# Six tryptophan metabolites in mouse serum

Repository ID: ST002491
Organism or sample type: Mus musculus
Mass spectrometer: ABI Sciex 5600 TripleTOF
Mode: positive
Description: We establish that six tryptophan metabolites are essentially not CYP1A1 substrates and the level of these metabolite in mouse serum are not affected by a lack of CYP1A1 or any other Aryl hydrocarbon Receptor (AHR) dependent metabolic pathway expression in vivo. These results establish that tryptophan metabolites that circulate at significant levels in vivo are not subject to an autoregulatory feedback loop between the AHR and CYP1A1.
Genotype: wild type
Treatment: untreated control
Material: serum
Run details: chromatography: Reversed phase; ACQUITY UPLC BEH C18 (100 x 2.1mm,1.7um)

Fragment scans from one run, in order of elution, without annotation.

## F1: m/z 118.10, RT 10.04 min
55.9375 : 0.052
56.0510 : 0.052
58.0646 : 1.000
59.0730 : 0.196
59.0822 : 0.027
59.9304 : 0.108
71.9268 : 0.215
72.9370 : 0.493
76.9321 : 0.307
89.9431 : 0.100

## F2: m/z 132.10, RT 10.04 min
51.0242 : 0.049
55.9324 : 0.025
55.9383 : 0.195
62.9288 : 0.529
63.9247 : 0.036
71.9278 : 0.058
72.9371 : 0.293
89.9345 : 0.043
89.9446 : 0.064
90.9017 : 1.000
103.9550 : 0.059
116.0556 : 0.024

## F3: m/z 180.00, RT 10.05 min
180.0831 : 1.000

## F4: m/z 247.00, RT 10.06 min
70.0662 : 0.368
71.0715 : 0.210
88.0724 : 0.760
89.0780 : 0.529
131.0835 : 0.214
229.0830 : 0.283
229.1242 : 0.377
229.2356 : 1.000

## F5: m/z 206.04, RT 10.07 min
163.0528 : 0.746
165.0665 : 1.000

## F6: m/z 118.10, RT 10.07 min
55.9302 : 0.026
55.9352 : 0.182
56.9392 : 0.052
58.0644 : 1.000
59.0721 : 0.223
59.9279 : 0.054
61.9252 : 0.041
71.9266 : 0.155
72.9363 : 0.493
76.9300 : 0.255
82.9760 : 0.032
89.9412 : 0.033

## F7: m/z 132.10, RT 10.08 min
55.9326 : 0.065
55.9374 : 0.043
62.9291 : 0.604
62.9824 : 0.030
71.9301 : 0.049
72.9326 : 0.271
73.9384 : 0.116
77.0404 : 0.034
86.0966 : 0.027
88.0113 : 0.054
90.9022 : 1.000
90.9358 : 0.073
103.9487 : 0.117

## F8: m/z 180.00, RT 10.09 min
134.0599 : 1.000

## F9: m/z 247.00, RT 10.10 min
57.0699 : 0.191
70.0667 : 0.212
88.0743 : 0.452
145.0990 : 0.145
165.0705 : 0.185
201.0701 : 0.136
229.2308 : 1.000

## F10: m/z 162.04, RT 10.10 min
70.0696 : 0.232
73.0282 : 1.000
99.9742 : 0.042
116.0668 : 0.500
116.0743 : 0.179

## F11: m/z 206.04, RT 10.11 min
206.0828 : 1.000
206.0987 : 0.428
206.1155 : 0.571

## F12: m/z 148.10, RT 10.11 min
51.0248 : 1.000

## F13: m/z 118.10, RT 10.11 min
55.9347 : 0.134
58.0647 : 1.000
59.0719 : 0.327
61.9276 : 0.049
68.9470 : 0.052
71.9289 : 0.138
72.9359 : 0.309
76.9259 : 0.061
76.9347 : 0.054
89.9052 : 0.029
89.9393 : 0.044

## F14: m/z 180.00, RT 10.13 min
138.9705 : 1.000
139.0049 : 1.000

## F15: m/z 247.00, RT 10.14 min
58.0737 : 0.168
70.0623 : 0.225
88.0727 : 0.200
89.0778 : 0.150
103.0887 : 0.149
106.0869 : 0.494
107.0931 : 0.228
124.0882 : 0.177
229.1173 : 0.481
229.2369 : 1.000

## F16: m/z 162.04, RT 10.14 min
70.0674 : 0.185
73.0272 : 1.000
116.0713 : 0.615

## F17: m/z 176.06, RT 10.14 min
142.0658 : 1.000

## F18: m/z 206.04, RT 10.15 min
55.9326 : 0.778
73.0265 : 1.000
164.9048 : 0.668

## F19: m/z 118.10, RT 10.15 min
55.0536 : 0.027
55.9340 : 0.168
57.9332 : 0.042
58.0641 : 1.000
59.0730 : 0.362
59.9303 : 0.172
61.9277 : 0.086
71.9281 : 0.139
72.9349 : 0.390
72.9403 : 0.079
76.9302 : 0.128
99.9428 : 0.055

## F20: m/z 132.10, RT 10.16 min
55.9336 : 0.198
62.9282 : 0.203
62.9359 : 0.047
67.9337 : 0.097
72.9372 : 0.117
73.9356 : 0.101
86.0945 : 0.036
90.9031 : 1.000
103.9540 : 0.229

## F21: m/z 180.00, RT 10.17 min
56.9677 : 0.147
57.0695 : 0.074
67.0511 : 0.080
67.0560 : 0.240
68.0537 : 0.081
69.0688 : 0.162
77.0349 : 0.429
95.0223 : 1.000
95.0869 : 0.286
96.0888 : 0.287
139.0015 : 0.346
139.0278 : 0.230

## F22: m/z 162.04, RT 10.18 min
58.9396 : 0.039
70.0696 : 0.172
72.0427 : 0.087
73.0287 : 1.000
99.9613 : 0.077
116.0714 : 0.375
126.9665 : 0.029

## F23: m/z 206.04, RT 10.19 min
146.8945 : 1.000

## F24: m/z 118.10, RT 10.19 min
55.9320 : 0.225
57.9334 : 0.039
58.0646 : 1.000
59.0709 : 0.230
59.9300 : 0.160
71.9275 : 0.065
72.9367 : 0.544
76.9290 : 0.379
82.9782 : 0.093
89.9083 : 0.064
89.9381 : 0.048

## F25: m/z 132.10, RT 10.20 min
55.9319 : 0.168
62.9277 : 0.336
62.9814 : 0.075
71.9292 : 0.080
72.9361 : 0.148
73.9423 : 0.041
77.0394 : 0.028
89.9397 : 0.060
90.9018 : 1.000
90.9361 : 0.075
103.9539 : 0.112

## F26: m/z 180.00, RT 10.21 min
52.9415 : 0.309
77.0425 : 0.372
81.0664 : 0.509
93.0671 : 0.273
139.0054 : 1.000
139.0380 : 0.667
163.1416 : 0.542

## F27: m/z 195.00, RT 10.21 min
55.0524 : 0.279
71.0487 : 0.317
77.0332 : 0.412
79.0507 : 0.334
91.0532 : 0.448
93.0675 : 0.362
95.0520 : 0.458
95.0864 : 0.824
119.0831 : 0.308
121.0357 : 0.413
121.0629 : 0.310
123.0757 : 0.312
123.0910 : 0.417
159.1210 : 0.355
163.0758 : 0.900
177.0918 : 0.375
177.1266 : 1.000
177.1613 : 0.375

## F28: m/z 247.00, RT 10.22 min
121.0667 : 0.208
143.0874 : 0.169
163.1119 : 0.121
187.1138 : 0.065
201.1221 : 0.100
229.0824 : 0.214
229.1273 : 0.357
229.1587 : 1.000
229.2245 : 0.214

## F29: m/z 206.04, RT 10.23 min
55.0515 : 0.195
118.0692 : 1.000
133.0397 : 0.455
160.1096 : 0.333
165.0770 : 0.338
188.1063 : 0.901

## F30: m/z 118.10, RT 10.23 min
55.9312 : 0.158
56.0498 : 0.027
58.0631 : 1.000
59.0707 : 0.248
59.9272 : 0.028
59.9333 : 0.063
71.9248 : 0.061
71.9326 : 0.142
72.9326 : 0.140
72.9387 : 0.283
76.9278 : 0.192
89.9398 : 0.154

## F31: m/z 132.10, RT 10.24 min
55.9360 : 0.149
62.9271 : 0.572
62.9823 : 0.035
72.9278 : 0.038
72.9388 : 0.132
73.9364 : 0.086
84.9353 : 0.041
89.9392 : 0.063
90.9026 : 1.000
90.9769 : 0.063
103.9526 : 0.135

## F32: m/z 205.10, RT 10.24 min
77.0377 : 0.291
119.0767 : 0.121
128.0614 : 1.000
129.0663 : 0.126
131.0854 : 0.506
144.0833 : 0.398
163.9193 : 0.424
172.0775 : 0.580
187.0875 : 0.605
187.1077 : 0.453
188.0625 : 0.682

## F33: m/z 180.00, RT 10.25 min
51.9381 : 0.328
67.0550 : 0.838
120.9558 : 1.000

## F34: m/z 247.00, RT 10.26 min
57.0692 : 0.125
123.0383 : 0.122
124.0864 : 0.368
137.0931 : 0.129
229.1544 : 1.000
229.1857 : 0.500

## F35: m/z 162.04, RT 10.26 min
58.9423 : 0.023
70.0659 : 0.076
73.0272 : 1.000
84.9625 : 0.181
99.9710 : 0.045
116.0653 : 0.772
134.0831 : 0.070

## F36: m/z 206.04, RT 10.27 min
177.5814 : 1.000

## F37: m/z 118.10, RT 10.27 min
55.9339 : 0.158
58.0640 : 1.000
59.0730 : 0.305
59.9302 : 0.205
61.9251 : 0.028
71.9269 : 0.226
72.9359 : 0.482
76.9301 : 0.299
89.9395 : 0.050
100.9538 : 0.035

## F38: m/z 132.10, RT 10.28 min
55.9342 : 0.079
62.9282 : 0.224
62.9353 : 0.030
62.9852 : 0.068
63.9282 : 0.031
72.9334 : 0.115
73.9326 : 0.099
90.9013 : 1.000
90.9704 : 0.055
103.9538 : 0.088

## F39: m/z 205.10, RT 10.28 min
79.0545 : 0.728
84.9597 : 0.797
91.0532 : 0.738
105.0688 : 0.093
118.0633 : 0.395
119.0785 : 0.099
123.0409 : 0.404
123.0813 : 0.207
131.0845 : 0.208
144.0954 : 0.328
149.0571 : 1.000
171.0101 : 0.119
188.0698 : 0.499

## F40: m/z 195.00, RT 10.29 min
65.0375 : 0.371
67.0510 : 0.335
77.0405 : 1.000
78.0412 : 0.361
79.0534 : 0.772
81.0340 : 0.460
91.0532 : 0.488
93.0705 : 0.296
107.0864 : 0.740
121.1004 : 0.619
135.1183 : 0.535
153.0872 : 0.506
157.1038 : 0.513
163.0668 : 0.522
165.0682 : 0.525
167.1038 : 0.529
177.0598 : 0.408
177.1068 : 0.408

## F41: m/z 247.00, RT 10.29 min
97.0621 : 0.174
107.0866 : 0.091
117.0601 : 0.095
121.1001 : 0.097
128.8662 : 0.300
133.1002 : 0.813
173.0939 : 0.232
203.1183 : 0.125
205.1259 : 0.252
229.1335 : 1.000
229.1485 : 0.267
229.2333 : 0.600

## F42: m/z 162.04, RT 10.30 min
56.9683 : 0.059
65.0366 : 0.084
70.0629 : 0.088
73.0273 : 1.000
96.9820 : 0.077
109.9870 : 0.137
116.0658 : 0.510
132.0647 : 0.030
144.0668 : 0.141

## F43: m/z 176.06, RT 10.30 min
134.9293 : 1.000

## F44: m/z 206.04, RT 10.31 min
73.0280 : 0.256
147.0586 : 1.000
165.0726 : 0.096
165.0889 : 0.289

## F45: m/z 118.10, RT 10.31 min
55.9344 : 0.096
58.0640 : 1.000
59.0726 : 0.295
59.9290 : 0.050
59.9319 : 0.025
61.9244 : 0.038
71.9299 : 0.205
72.0797 : 0.055
72.9366 : 0.392
76.9308 : 0.127
89.9417 : 0.061

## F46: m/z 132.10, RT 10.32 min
55.9337 : 0.158
61.9254 : 0.063
62.9284 : 0.618
62.9836 : 0.080
72.9337 : 0.078
72.9409 : 0.052
77.0401 : 0.071
86.0906 : 0.037
90.9021 : 1.000
103.9515 : 0.093

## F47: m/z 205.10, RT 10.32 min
56.9638 : 0.105
77.0355 : 0.407
91.0499 : 0.399
116.0641 : 1.000
121.1023 : 0.409
129.0640 : 0.422
135.0753 : 0.432
144.0885 : 0.111
146.0666 : 0.449
163.1099 : 0.474
187.0753 : 0.508

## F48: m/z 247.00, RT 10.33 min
69.0682 : 0.166
81.0713 : 0.060
95.0840 : 0.049
97.0627 : 0.099
117.0760 : 0.072
119.0814 : 0.109
124.0928 : 0.112
129.0664 : 0.246
131.0864 : 0.153
143.0661 : 0.080
143.0826 : 0.120
145.0678 : 0.040
166.9285 : 0.172
173.0929 : 0.132
189.0941 : 0.046
229.1373 : 1.000
229.1855 : 0.227

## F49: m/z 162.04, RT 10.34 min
70.0666 : 0.267
73.0293 : 1.000
102.9412 : 0.038
116.0732 : 0.854

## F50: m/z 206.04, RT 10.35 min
73.0281 : 0.844
147.0742 : 0.240
160.0950 : 0.500
160.0999 : 1.000
164.9060 : 0.254

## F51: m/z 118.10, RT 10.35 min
55.9342 : 0.253
58.0641 : 1.000
59.0720 : 0.308
59.9286 : 0.095
61.9262 : 0.104
71.9253 : 0.045
71.9305 : 0.067
72.9373 : 0.536
76.9239 : 0.062
76.9334 : 0.117
89.9374 : 0.133

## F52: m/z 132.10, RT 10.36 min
55.9320 : 0.103
62.9281 : 0.603
72.9322 : 0.102
73.9361 : 0.118
89.9374 : 0.070
90.9016 : 1.000
90.9428 : 0.070
103.9540 : 0.121

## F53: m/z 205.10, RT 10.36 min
115.0461 : 0.262
123.0754 : 0.271
127.0492 : 0.069
159.1192 : 1.000
186.9604 : 0.334
187.0743 : 0.334
187.1100 : 0.501
188.0670 : 0.251

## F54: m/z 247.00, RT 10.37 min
79.0563 : 0.391
93.0739 : 0.283
105.0673 : 0.376
123.0825 : 0.733
124.0883 : 0.245
125.0903 : 0.246
131.0473 : 0.420
143.0873 : 0.527
145.1045 : 0.354
163.0699 : 0.375
172.8606 : 0.869
183.0993 : 0.397
201.0877 : 0.312
212.1856 : 0.321
229.1241 : 0.333
229.1422 : 0.500
229.1496 : 1.000
229.1860 : 0.333

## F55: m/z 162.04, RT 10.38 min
58.9410 : 0.188
70.0641 : 0.149
72.0403 : 0.057
73.0279 : 1.000
98.9553 : 0.089
116.0680 : 0.330
128.0708 : 0.025
132.0784 : 0.051

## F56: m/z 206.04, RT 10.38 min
73.0231 : 0.369
106.0630 : 1.000
165.0770 : 0.554

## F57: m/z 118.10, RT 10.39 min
55.9341 : 0.187
58.0645 : 1.000
59.0738 : 0.275
59.9303 : 0.163
61.9227 : 0.049
67.9361 : 0.039
71.9264 : 0.181
71.9341 : 0.040
72.9352 : 0.501
76.9261 : 0.041
76.9312 : 0.222
83.9302 : 0.029
89.9409 : 0.104

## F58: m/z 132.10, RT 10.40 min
55.9337 : 0.121
61.9271 : 0.069
62.9294 : 0.354
62.9818 : 0.035
72.9344 : 0.088
73.9369 : 0.101
86.0944 : 0.055
90.9025 : 1.000
103.9549 : 0.045

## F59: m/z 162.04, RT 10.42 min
57.9355 : 0.125
58.9413 : 0.094
70.0642 : 0.183
73.0286 : 1.000
98.9606 : 0.177
116.0690 : 0.897

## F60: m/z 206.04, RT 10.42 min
87.0421 : 0.283
121.0797 : 1.000
